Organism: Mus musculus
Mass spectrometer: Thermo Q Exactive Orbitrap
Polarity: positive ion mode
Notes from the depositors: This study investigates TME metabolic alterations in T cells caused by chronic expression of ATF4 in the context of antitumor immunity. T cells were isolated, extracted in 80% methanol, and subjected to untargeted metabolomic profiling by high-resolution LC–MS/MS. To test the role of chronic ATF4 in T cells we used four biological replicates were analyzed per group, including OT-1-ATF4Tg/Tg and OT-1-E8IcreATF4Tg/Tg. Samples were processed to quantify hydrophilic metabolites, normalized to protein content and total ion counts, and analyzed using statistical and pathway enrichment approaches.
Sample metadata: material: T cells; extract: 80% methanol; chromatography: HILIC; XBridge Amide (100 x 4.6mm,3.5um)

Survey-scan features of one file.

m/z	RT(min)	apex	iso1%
276.8497	11.50	1.3e5	-
79.9924	11.50	1.1e5	-
740.0255	11.50	1.0e5	32
136.9202	11.50	1.0e5	-
472.7847	11.50	8.7e4	-
632.7582	11.50	8.3e4	-
80.9867	11.50	5.5e4	-
133.0792	11.50	5.4e4	-
179.9458	11.50	5.3e4	-
412.7632	11.50	3.8e4	-
536.7834	11.50	3.8e4	-
236.0080	11.50	3.7e4	-
276.1336	11.50	3.4e4	-
192.9663	11.50	3.4e4	-
79.9934	11.50	3.1e4	-
488.8348	11.50	3.1e4	-
336.8891	11.53	3.5e5	-
626.8231	11.53	3.4e5	13
336.8520	11.53	2.4e5	-
374.8079	11.53	2.2e5	-
276.8311	11.53	2.1e5	-
362.9039	11.53	2.1e5	-
628.8003	11.53	2.0e5	-
305.9899	11.53	1.6e5	-
136.9486	11.53	1.3e5	-
165.9665	11.53	1.3e5	-
630.7781	11.53	1.2e5	-
234.9009	11.53	9.4e4	-
241.9976	11.53	8.7e4	-
406.8255	11.53	8.3e4	-
212.8514	11.53	7.8e4	-
332.9099	11.53	7.5e4	-
291.9744	11.53	6.8e4	-
136.9542	11.53	6.3e4	-
348.7841	11.53	5.9e4	-
136.9273	11.53	5.5e4	-
234.9361	11.53	4.8e4	-
568.7812	11.53	4.6e4	-
278.9512	11.53	4.5e4	-
332.8666	11.53	3.7e4	-
169.9606	11.53	3.7e4	-
288.1953	11.53	3.5e4	-
132.1136	11.53	3.3e4	-
538.7438	11.53	2.7e4	-
530.8261	11.56	3.6e5	13
234.9291	11.56	2.4e5	-
220.9011	11.56	1.6e5	-
234.9267	11.56	1.6e5	-
332.9141	11.56	9.4e4	-
176.8832	11.56	9.3e4	-
77.9262	11.56	9.2e4	-
376.8055	11.56	8.6e4	-
266.8389	11.56	7.8e4	-
666.7583	11.56	7.4e4	-
403.9669	11.56	6.5e4	-
764.7330	11.56	5.9e4	-
632.7812	11.56	5.7e4	-
460.8809	11.56	5.4e4	-
436.8267	11.56	5.4e4	-
118.0905	11.56	5.1e4	-
268.8361	11.56	5.0e4	-
408.8233	11.56	4.9e4	-
312.8074	11.56	4.5e4	-
193.9615	11.56	3.8e4	-
410.9847	11.56	3.4e4	-
376.9280	11.56	2.8e4	-
238.9129	11.59	4.6e5	-
193.9978	11.59	3.6e5	-
140.9361	11.59	3.5e5	-
432.8496	11.59	3.2e5	8
308.8490	11.59	3.1e5	-
470.8056	11.59	2.0e5	-
210.8724	11.59	1.9e5	-
206.9817	11.59	1.6e5	-
310.8465	11.59	1.5e5	-
318.8777	11.59	1.5e5	-
434.8291	11.59	1.5e5	-
330.8179	11.59	1.4e5	-
338.8310	11.59	1.3e5	-
232.8413	11.59	1.3e5	-
205.9614	11.59	1.2e5	-
151.9507	11.59	1.2e5	-
434.8656	11.59	1.2e5	-
724.8001	11.59	1.1e5	-
210.0114	11.59	1.1e5	-
472.8030	11.59	9.7e4	-
630.8026	11.59	9.6e4	-
212.8699	11.59	9.3e4	-
123.9198	11.59	8.6e4	-
192.9062	11.59	8.2e4	-
534.7845	11.59	8.0e4	-
726.7760	11.59	7.9e4	-
534.8042	11.59	7.7e4	-
198.9592	11.59	7.5e4	-
486.8366	11.59	7.3e4	-
436.8083	11.59	7.2e4	-
116.8907	11.59	7.2e4	-
152.9349	11.59	6.9e4	-
310.0081	11.59	6.8e4	-
237.9785	11.59	5.9e4	-
204.9064	11.59	5.6e4	-
532.8442	11.59	5.5e4	-
438.7873	11.59	5.5e4	-
388.8595	11.59	5.4e4	-
195.9959	11.59	5.3e4	-
378.7851	11.59	4.8e4	-
376.8245	11.59	4.6e4	-
140.9422	11.59	4.5e4	-
504.8025	11.59	4.5e4	-
330.9374	11.59	4.2e4	-
474.7829	11.59	3.6e4	-
416.8544	11.59	3.6e4	-
708.8253	11.59	3.2e4	-
246.9167	11.59	3.0e4	-
204.1228	11.59	2.8e4	-
506.7998	11.59	2.7e4	-
114.8926	11.61	3.4e5	-
122.9243	11.61	2.4e5	-
234.9044	11.61	2.3e5	-
234.9070	11.61	2.1e5	-
136.9471	11.61	2.1e5	-
180.8712	11.61	1.5e5	-
168.8619	11.61	1.4e5	-
136.9583	11.61	1.3e5	-
79.9872	11.61	9.5e4	-
176.8671	11.61	9.2e4	-
164.9349	11.61	8.7e4	-
136.9293	11.61	8.2e4	-
234.9327	11.61	7.6e4	-
314.7866	11.61	7.6e4	-
332.8725	11.61	7.5e4	-
208.9973	11.61	7.0e4	-
338.8494	11.61	6.4e4	-
124.9224	11.61	5.3e4	-
236.9025	11.61	4.9e4	-
94.9262	11.61	4.6e4	-
294.8793	11.61	4.5e4	-
222.8993	11.61	4.4e4	-
194.9454	11.61	4.4e4	-
536.7643	11.61	3.8e4	-
312.8444	11.61	3.5e4	-
474.7637	11.61	3.4e4	-
476.7434	11.61	2.9e4	-
534.8234	11.61	2.7e4	-
514.8716	11.64	6.5e4	-
610.8489	11.64	6.2e4	-
294.9286	11.64	3.7e4	-
512.8737	11.67	2.5e5	-
320.8771	11.67	8.3e4	-
416.8756	11.67	8.2e4	-
136.9601	11.67	5.0e4	-
182.8880	11.67	3.3e4	-
356.8546	11.70	2.9e5	-
496.8995	11.70	2.8e5	-
258.8780	11.70	2.8e5	-
318.8987	11.70	2.7e5	-
276.9076	11.70	1.4e5	-
358.8339	11.70	1.2e5	-
314.8441	11.70	1.2e5	-
454.8313	11.70	9.9e4	-
320.9154	11.70	9.1e4	-
260.8571	11.70	8.2e4	-
514.8524	11.70	7.5e4	-
346.9299	11.70	7.1e4	-
84.9112	11.70	6.5e4	-
222.9391	11.70	4.8e4	-
400.9202	11.73	3.1e5	-
192.0394	11.73	2.9e5	-
302.9251	11.73	2.9e5	-
242.9041	11.73	2.8e5	-
96.9217	11.73	2.6e5	-
282.8965	11.73	2.2e5	-
132.0967	11.73	1.9e5	-
248.9534	11.73	1.6e5	-
80.9537	11.73	1.3e5	-
160.9586	11.73	1.1e5	-
447.0666	11.73	1.0e5	-
98.9186	11.73	9.6e4	-
163.9717	11.73	7.6e4	-
234.8917	11.73	5.0e4	-
146.9253	11.75	3.4e5	-
406.9097	11.75	3.1e5	-
562.9285	11.75	2.5e5	-
428.0358	11.75	2.5e5	-
184.9197	11.75	1.8e5	-
548.9334	11.75	1.6e5	-
466.9306	11.75	1.3e5	-
326.9045	11.75	1.2e5	-
288.9303	11.75	1.1e5	-
488.9128	11.75	1.1e5	-
178.0238	11.75	1.1e5	-
330.9562	11.75	1.0e5	-
152.9748	11.75	7.7e4	-
226.9302	11.78	3.6e5	-
266.9227	11.78	3.5e5	-
232.9795	11.78	3.2e5	-
472.9389	11.78	3.0e5	-
628.9568	11.78	2.8e5	-
450.9570	11.78	2.5e5	-
310.9122	11.78	2.4e5	-
